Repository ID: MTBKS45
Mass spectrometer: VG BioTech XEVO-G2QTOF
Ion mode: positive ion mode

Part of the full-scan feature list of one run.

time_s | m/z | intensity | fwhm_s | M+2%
583 | 186.961 | 4.1e2 | 1 | -
583 | 175.119 | 2.8e2 | 0 | -
583 | 130.965 | 2.9e2 | 0 | -
584 | 182.986 | 4.5e2 | 4 | -
584 | 267.170 | 3.1e2 | 2 | -
584 | 182.964 | 3.1e2 | 1 | -
584 | 186.979 | 3.0e2 | 1 | -
584 | 267.175 | 2.9e2 | 1 | -
585 | 141.960 | 3.6e2 | 1 | -
585 | 110.522 | 3.4e2 | 1 | -
585 | 182.959 | 3.2e2 | 1 | -
585 | 130.967 | 2.8e2 | 1 | -
585 | 131.534 | 2.7e2 | 1 | -
586 | 195.990 | 2.9e2 | 1 | -
586 | 113.017 | 5.3e2 | 1 | -
586 | 154.991 | 2.8e2 | 1 | -
587 | 112.521 | 3.3e2 | 1 | -
587 | 219.176 | 3.5e2 | 2 | -
587 | 113.018 | 4.6e2 | 1 | -
587 | 235.170 | 6.0e2 | 1 | -
587 | 143.962 | 3.2e2 | 1 | -
588 | 163.111 | 4.1e2 | 1 | -
588 | 158.003 | 2.7e2 | 3 | -
589 | 141.983 | 3.5e2 | 2 | -
589 | 186.983 | 5.2e2 | 5 | -
590 | 113.016 | 5.2e2 | 1 | -
590 | 109.522 | 3.2e2 | 1 | -
590 | 182.984 | 3.5e2 | 1 | -
590 | 171.151 | 3.0e2 | 2 | -
591 | 186.956 | 5.9e2 | 6 | -
591 | 182.988 | 4.0e2 | 2 | -
591 | 182.982 | 3.9e2 | 0 | -
591 | 223.991 | 4.6e2 | 3 | -
591 | 158.007 | 2.7e2 | 0 | -
591 | 154.967 | 3.2e2 | 2 | -
592 | 171.147 | 3.0e2 | 1 | -
592 | 182.962 | 4.1e2 | 2 | -
592 | 109.522 | 3.0e2 | 1 | -
592 | 182.984 | 3.4e2 | 1 | -
592 | 131.534 | 2.8e2 | 0 | -
593 | 141.958 | 3.8e2 | 2 | -
593 | 154.990 | 3.1e2 | 1 | -
593 | 100.510 | 2.9e2 | 1 | -
593 | 186.957 | 5.7e2 | 6 | -
593 | 223.987 | 3.5e2 | 1 | -
593 | 112.521 | 3.5e2 | 1 | -
593 | 139.987 | 5.1e2 | 2 | -
594 | 223.991 | 6.0e2 | 1 | -
595 | 131.533 | 3.7e2 | 1 | -
595 | 100.510 | 2.9e2 | 1 | -
595 | 182.983 | 3.5e2 | 1 | -
595 | 140.995 | 3.0e2 | 2 | -
595 | 171.150 | 2.9e2 | 2 | -
596 | 223.990 | 4.8e2 | 3 | -
596 | 141.959 | 3.3e2 | 2 | -
596 | 110.522 | 3.4e2 | 1 | -
597 | 141.984 | 3.5e2 | 1 | -
597 | 113.016 | 5.0e2 | 2 | -
597 | 195.995 | 4.4e2 | 2 | -
597 | 143.962 | 2.8e2 | 1 | -
597 | 223.993 | 4.0e2 | 0 | -
598 | 154.990 | 2.8e2 | 1 | -
598 | 143.959 | 3.3e2 | 3 | -
598 | 223.985 | 2.9e2 | 1 | -
598 | 112.522 | 3.1e2 | 0 | -
598 | 131.535 | 3.0e2 | 3 | -
598 | 186.954 | 3.6e2 | 1 | -
598 | 141.982 | 3.4e2 | 1 | -
598 | 100.510 | 3.2e2 | 1 | -
598 | 223.989 | 3.3e2 | 1 | -
599 | 112.518 | 4.6e2 | 1 | -
599 | 223.986 | 3.0e2 | 1 | -
599 | 182.988 | 4.0e2 | 1 | -
600 | 113.016 | 5.9e2 | 1 | -
600 | 112.521 | 3.9e2 | 1 | -
600 | 182.964 | 5.1e2 | 2 | -
600 | 223.993 | 4.7e2 | 1 | -
600 | 100.510 | 3.1e2 | 1 | -
600 | 112.522 | 4.6e2 | 1 | -
601 | 186.957 | 4.7e2 | 4 | -
601 | 186.981 | 4.0e2 | 1 | -
602 | 195.995 | 3.8e2 | 1 | -
602 | 182.963 | 4.6e2 | 1 | -
602 | 140.997 | 3.7e2 | 2 | -
603 | 141.984 | 3.1e2 | 5 | -
603 | 154.991 | 3.2e2 | 2 | -
603 | 171.149 | 3.5e2 | 0 | -
603 | 223.986 | 3.1e2 | 1 | -
603 | 182.987 | 3.7e2 | 1 | -
604 | 186.957 | 4.5e2 | 5 | -
604 | 100.510 | 3.1e2 | 1 | -
604 | 141.959 | 3.3e2 | 4 | -
604 | 171.147 | 3.4e2 | 1 | -
604 | 101.072 | 2.8e2 | 0 | -
605 | 223.989 | 6.2e2 | 9 | -
605 | 140.998 | 3.1e2 | 1 | -
605 | 141.960 | 4.4e2 | 1 | -
605 | 182.961 | 5.4e2 | 4 | -
605 | 140.996 | 5.1e2 | 2 | -
606 | 186.983 | 5.4e2 | 6 | -
606 | 113.017 | 6.0e2 | 2 | -
606 | 154.989 | 2.8e2 | 1 | -
606 | 154.966 | 2.9e2 | 1 | -
606 | 131.533 | 2.7e2 | 2 | -
606 | 100.511 | 2.8e2 | 1 | -
607 | 291.254 | 3.2e2 | 2 | -
607 | 154.991 | 2.9e2 | 2 | -
608 | 186.958 | 5.2e2 | 3 | -
608 | 335.280 | 3.2e2 | 2 | -
608 | 100.510 | 3.6e2 | 1 | -
608 | 131.534 | 3.0e2 | 0 | -
608 | 186.981 | 6.1e2 | 1 | -
609 | 182.984 | 3.1e2 | 1 | -
609 | 112.516 | 3.4e2 | 1 | -
609 | 154.966 | 3.0e2 | 1 | -
609 | 141.985 | 2.8e2 | 1 | -
609 | 143.960 | 3.6e2 | 0 | -
609 | 171.148 | 2.7e2 | 1 | -
610 | 277.181 | 2.9e2 | 2 | -
610 | 114.017 | 2.8e2 | 1 | -
610 | 262.145 | 2.7e2 | 1 | -
610 | 182.962 | 5.7e2 | 5 | -
611 | 182.985 | 4.4e2 | 5 | -
611 | 154.967 | 4.1e2 | 1 | -
611 | 110.521 | 3.8e2 | 1 | -
611 | 195.990 | 3.1e2 | 1 | -
612 | 279.090 | 2.7e2 | 1 | -
612 | 182.988 | 3.9e2 | 1 | -
612 | 186.956 | 4.5e2 | 3 | -
612 | 154.991 | 2.7e2 | 3 | -
612 | 126.971 | 2.8e2 | 2 | -
614 | 195.994 | 5.7e2 | 6 | -
614 | 112.519 | 5.5e2 | 4 | -
614 | 131.534 | 4.2e2 | 4 | -
614 | 141.959 | 3.4e2 | 3 | -
614 | 102.034 | 2.7e2 | 2 | -
614 | 143.956 | 3.7e2 | 2 | -
614 | 154.966 | 2.8e2 | 2 | -
614 | 171.149 | 3.9e2 | 3 | -
615 | 185.119 | 3.3e2 | 1 | -
615 | 281.176 | 2.7e2 | 2 | -
615 | 140.996 | 3.2e2 | 1 | -
615 | 143.960 | 3.2e2 | 3 | -
616 | 195.997 | 4.7e2 | 2 | -
616 | 259.188 | 2.9e2 | 1 | -
616 | 182.965 | 6.2e2 | 1 | -
616 | 100.509 | 3.6e2 | 1 | -
617 | 175.121 | 2.8e2 | 1 | -
617 | 139.990 | 5.9e2 | 1 | -
617 | 141.959 | 3.4e2 | 1 | -
617 | 186.957 | 3.9e2 | 4 | -
617 | 154.968 | 3.1e2 | 2 | -
617 | 186.983 | 5.2e2 | 1 | -
617 | 141.982 | 4.9e2 | 1 | -
617 | 156.990 | 3.0e2 | 2 | -
618 | 149.988 | 3.7e2 | 1 | -
618 | 131.531 | 2.9e2 | 1 | -
618 | 141.987 | 3.0e2 | 1 | -
619 | 171.150 | 4.0e2 | 3 | -
619 | 140.994 | 3.0e2 | 2 | -
619 | 141.957 | 3.9e2 | 0 | -
619 | 141.981 | 2.7e2 | 2 | -
620 | 143.959 | 3.4e2 | 1 | -
620 | 100.509 | 2.7e2 | 1 | -
620 | 131.532 | 3.4e2 | 1 | -
620 | 112.516 | 3.4e2 | 2 | -
621 | 186.960 | 3.9e2 | 1 | -
621 | 186.981 | 5.5e2 | 3 | -
621 | 143.960 | 3.1e2 | 2 | -
621 | 141.958 | 3.9e2 | 2 | -
621 | 154.967 | 3.8e2 | 3 | -
621 | 186.957 | 3.3e2 | 2 | -
622 | 317.117 | 3.1e2 | 1 | -
622 | 141.983 | 3.4e2 | 1 | -
623 | 186.959 | 2.6e2 | 1 | -
623 | 301.144 | 3.8e2 | 1 | -
623 | 130.049 | 2.9e2 | 1 | -
623 | 154.991 | 2.8e2 | 3 | -
624 | 186.991 | 3.1e2 | 1 | -
624 | 301.138 | 3.0e2 | 3 | -
624 | 137.964 | 3.1e2 | 1 | -
624 | 149.990 | 4.6e2 | 2 | -
624 | 110.521 | 3.5e2 | 1 | -
624 | 186.957 | 3.7e2 | 2 | -
624 | 171.148 | 3.0e2 | 2 | -
624 | 141.961 | 3.5e2 | 1 | -
625 | 131.534 | 4.2e2 | 3 | -
625 | 285.163 | 2.7e2 | 1 | -
625 | 276.055 | 3.8e2 | 3 | -
626 | 301.143 | 5.3e2 | 2 | -
626 | 154.971 | 3.7e2 | 1 | -
626 | 178.990 | 3.0e2 | 2 | -
626 | 171.152 | 2.8e2 | 1 | -
627 | 150.026 | 3.0e2 | 1 | -
627 | 141.983 | 4.4e2 | 1 | -
627 | 182.990 | 3.1e2 | 2 | -
627 | 279.158 | 4.0e2 | 1 | -
627 | 141.958 | 3.4e2 | 3 | -
628 | 182.986 | 4.7e2 | 4 | -
629 | 168.000 | 3.1e2 | 1 | -
629 | 182.987 | 3.4e2 | 1 | -
629 | 154.966 | 3.9e2 | 5 | -
629 | 131.534 | 3.2e2 | 2 | -
629 | 178.991 | 2.7e2 | 3 | -
630 | 149.986 | 3.0e2 | 1 | -
630 | 126.972 | 3.7e2 | 1 | -
630 | 153.958 | 2.7e2 | 2 | -
630 | 186.982 | 5.5e2 | 1 | 11
630 | 141.984 | 4.5e2 | 2 | -
631 | 110.521 | 3.6e2 | 2 | -
631 | 143.960 | 3.5e2 | 4 | -
631 | 100.510 | 2.7e2 | 1 | -
631 | 186.958 | 3.2e2 | 2 | -
632 | 195.992 | 6.4e2 | 3 | -
632 | 149.988 | 4.5e2 | 5 | -
632 | 140.995 | 4.2e2 | 3 | -
632 | 149.985 | 3.1e2 | 1 | -
632 | 141.959 | 3.2e2 | 4 | -
632 | 171.150 | 4.4e2 | 1 | -
632 | 224.991 | 3.3e2 | 0 | -
633 | 140.999 | 3.4e2 | 1 | -
633 | 110.521 | 3.3e2 | 1 | -
633 | 279.091 | 2.7e2 | 1 | -
633 | 141.983 | 4.9e2 | 1 | -
634 | 178.988 | 2.7e2 | 1 | -
634 | 126.972 | 3.6e2 | 2 | -
634 | 110.521 | 2.9e2 | 1 | -
634 | 132.534 | 2.7e2 | 0 | -
634 | 112.521 | 5.3e2 | 0 | -
634 | 143.957 | 3.3e2 | 0 | -
634 | 149.988 | 5.5e2 | 1 | -
634 | 154.966 | 4.7e2 | 5 | -
634 | 154.988 | 2.9e2 | 1 | -
635 | 167.997 | 2.8e2 | 1 | -
635 | 141.000 | 3.5e2 | 1 | -
635 | 224.991 | 3.4e2 | 1 | -
635 | 182.986 | 4.9e2 | 4 | -
635 | 141.985 | 3.8e2 | 1 | -
635 | 171.148 | 2.9e2 | 1 | -
636 | 156.991 | 2.9e2 | 3 | -
636 | 137.965 | 2.9e2 | 1 | -
636 | 224.989 | 3.9e2 | 1 | -
636 | 178.989 | 3.3e2 | 1 | -
636 | 167.997 | 2.7e2 | 1 | -
637 | 178.993 | 3.8e2 | 1 | -
637 | 149.991 | 3.5e2 | 1 | -
637 | 140.994 | 2.9e2 | 1 | -
637 | 143.962 | 2.8e2 | 1 | -
637 | 110.521 | 3.2e2 | 2 | -
637 | 131.534 | 4.2e2 | 7 | -
637 | 100.510 | 2.9e2 | 1 | -
637 | 224.995 | 3.4e2 | 1 | -
638 | 140.996 | 4.8e2 | 7 | -
638 | 149.026 | 3.2e2 | 1 | -
638 | 154.969 | 4.9e2 | 1 | -
638 | 182.986 | 3.5e2 | 2 | -
638 | 183.964 | 3.2e2 | 1 | -
638 | 284.910 | 3.0e2 | 2 | -
639 | 131.533 | 4.2e2 | 2 | -
639 | 141.987 | 3.2e2 | 1 | -
639 | 112.523 | 3.2e2 | 1 | -
639 | 100.509 | 2.9e2 | 2 | -
639 | 158.962 | 4.3e2 | 8 | -
639 | 141.959 | 3.4e2 | 5 | -
639 | 178.989 | 3.7e2 | 2 | -
639 | 142.991 | 3.5e2 | 1 | -
639 | 137.964 | 2.7e2 | 2 | -
639 | 143.959 | 3.8e2 | 3 | -
639 | 228.233 | 3.0e2 | 1 | -
640 | 224.992 | 3.0e2 | 1 | -
640 | 149.989 | 4.2e2 | 3 | -
640 | 113.017 | 6.5e2 | 5 | -
640 | 156.990 | 3.4e2 | 1 | -
640 | 183.962 | 3.2e2 | 1 | -
640 | 141.984 | 4.7e2 | 6 | -
641 | 182.983 | 4.8e2 | 2 | -
641 | 131.534 | 3.9e2 | 2 | -
641 | 139.990 | 6.5e2 | 2 | -
641 | 154.967 | 4.8e2 | 5 | -
641 | 141.981 | 3.4e2 | 1 | -
642 | 149.023 | 3.1e2 | 3 | -
642 | 171.149 | 4.1e2 | 1 | -
642 | 126.973 | 3.1e2 | 1 | -
642 | 186.956 | 3.2e2 | 2 | -
642 | 178.991 | 2.8e2 | 3 | -
642 | 141.956 | 3.2e2 | 1 | -
643 | 224.990 | 3.2e2 | 2 | -
643 | 182.986 | 4.4e2 | 2 | -
643 | 110.522 | 3.9e2 | 2 | -
643 | 112.520 | 4.9e2 | 1 | -
643 | 171.151 | 2.8e2 | 1 | -
644 | 110.522 | 3.6e2 | 2 | -
645 | 158.961 | 4.4e2 | 2 | -
646 | 158.964 | 3.9e2 | 1 | -
646 | 154.991 | 2.9e2 | 3 | -
646 | 100.509 | 2.8e2 | 1 | -
646 | 154.987 | 2.8e2 | 1 | -
647 | 182.985 | 3.8e2 | 3 | -
647 | 131.536 | 2.9e2 | 1 | -
647 | 131.533 | 4.0e2 | 1 | -
648 | 186.983 | 2.9e2 | 4 | -
648 | 154.967 | 3.2e2 | 1 | -
648 | 223.996 | 4.3e2 | 1 | -
648 | 139.988 | 5.7e2 | 2 | -
648 | 158.962 | 4.1e2 | 1 | -
649 | 140.999 | 3.1e2 | 0 | -
649 | 113.017 | 5.0e2 | 5 | -
649 | 131.538 | 3.1e2 | 1 | -
649 | 279.094 | 2.7e2 | 2 | -
649 | 223.989 | 6.2e2 | 1 | -
649 | 101.072 | 3.2e2 | 1 | -
650 | 182.986 | 3.5e2 | 5 | -
650 | 279.092 | 2.7e2 | 1 | -
651 | 550.431 | 5.3e2 | 1 | -
652 | 368.425 | 4.2e2 | 1 | -
652 | 353.273 | 3.4e2 | 1 | -
652 | 338.343 | 2.7e2 | 1 | -
652 | 354.290 | 3.6e2 | 1 | -
652 | 391.291 | 2.7e2 | 1 | -
652 | 184.984 | 3.8e2 | 2 | -
652 | 550.422 | 4.0e2 | 1 | -
653 | 187.129 | 3.1e2 | 1 | -
653 | 690.596 | 2.9e2 | 1 | -
653 | 282.279 | 2.9e2 | 1 | -
653 | 279.159 | 2.9e2 | 1 | -
653 | 214.091 | 2.8e2 | 1 | -
653 | 284.908 | 3.3e2 | 1 | -
653 | 109.022 | 3.3e2 | 1 | -
653 | 622.481 | 3.1e2 | 1 | -
654 | 182.962 | 4.5e2 | 1 | -
654 | 338.346 | 3.5e2 | 1 | -
654 | 391.284 | 3.7e2 | 1 | -
654 | 570.594 | 5.9e2 | 1 | -
654 | 223.990 | 5.4e2 | 3 | -
654 | 207.160 | 3.8e2 | 1 | -
654 | 112.121 | 2.7e2 | 1 | -
654 | 200.175 | 3.0e2 | 1 | -
654 | 693.632 | 2.8e2 | 1 | -
654 | 361.221 | 3.7e2 | 1 | -
654 | 273.098 | 3.5e2 | 1 | -
654 | 279.162 | 4.8e2 | 1 | -
655 | 355.291 | 2.8e2 | 1 | -
655 | 329.157 | 6.1e2 | 2 | -
655 | 249.202 | 3.4e2 | 1 | -
655 | 600.635 | 2.7e2 | 2 | -
655 | 599.621 | 6.0e2 | 1 | -
655 | 279.157 | 4.9e2 | 1 | -
655 | 182.984 | 2.8e2 | 2 | -
655 | 171.140 | 5.5e2 | 1 | -
655 | 438.385 | 2.8e2 | 1 | -
655 | 403.241 | 6.4e2 | 1 | -
655 | 237.185 | 3.3e2 | 0 | -
655 | 639.276 | 4.3e2 | 1 | -
655 | 284.912 | 4.2e2 | 1 | -
655 | 219.180 | 3.1e2 | 1 | -
655 | 249.209 | 4.1e2 | 1 | -
655 | 184.985 | 2.8e2 | 3 | -
656 | 391.285 | 5.1e2 | 1 | -
656 | 174.126 | 4.3e2 | 1 | -
656 | 502.374 | 3.6e2 | 4 | -
656 | 640.280 | 3.2e2 | 1 | -
656 | 607.247 | 6.4e2 | 1 | -
656 | 776.573 | 3.4e2 | 1 | -
656 | 282.283 | 5.6e2 | 2 | -
656 | 199.178 | 4.0e2 | 3 | -
656 | 438.378 | 3.7e2 | 1 | -
656 | 606.246 | 5.6e2 | 1 | -
656 | 228.238 | 3.3e2 | 1 | -
656 | 732.552 | 4.1e2 | 1 | -
656 | 251.185 | 3.0e2 | 1 | -
657 | 111.520 | 3.2e2 | 1 | -
657 | 339.344 | 2.7e2 | 2 | -
657 | 174.129 | 5.8e2 | 3 | -
657 | 219.174 | 4.8e2 | 1 | -
657 | 688.518 | 4.0e2 | 1 | -
657 | 606.239 | 2.9e2 | 1 | -
657 | 249.204 | 4.3e2 | 2 | -
657 | 136.023 | 4.9e2 | 1 | -
657 | 627.674 | 3.7e2 | 1 | -
657 | 546.402 | 2.9e2 | 2 | -
657 | 223.987 | 3.7e2 | 1 | -
657 | 181.121 | 3.2e2 | 2 | -
657 | 483.408 | 2.8e2 | 1 | -
657 | 336.328 | 2.8e2 | 1 | -
657 | 746.551 | 5.3e2 | 1 | -
657 | 421.352 | 4.5e2 | 1 | -
657 | 703.544 | 2.7e2 | 1 | -
657 | 279.160 | 6.1e2 | 1 | -
657 | 790.587 | 3.4e2 | 1 | -
657 | 209.192 | 3.4e2 | 1 | -
658 | 251.187 | 3.1e2 | 4 | -
658 | 103.956 | 3.1e2 | 1 | -
658 | 644.495 | 5.8e2 | 1 | -
658 | 336.322 | 4.2e2 | 1 | -
658 | 219.173 | 3.6e2 | 1 | -
658 | 571.468 | 3.6e2 | 1 | -
658 | 371.313 | 3.5e2 | 1 | -
658 | 688.525 | 6.0e2 | 1 | -
658 | 227.200 | 3.4e2 | 1 | -
658 | 571.452 | 2.7e2 | 1 | -
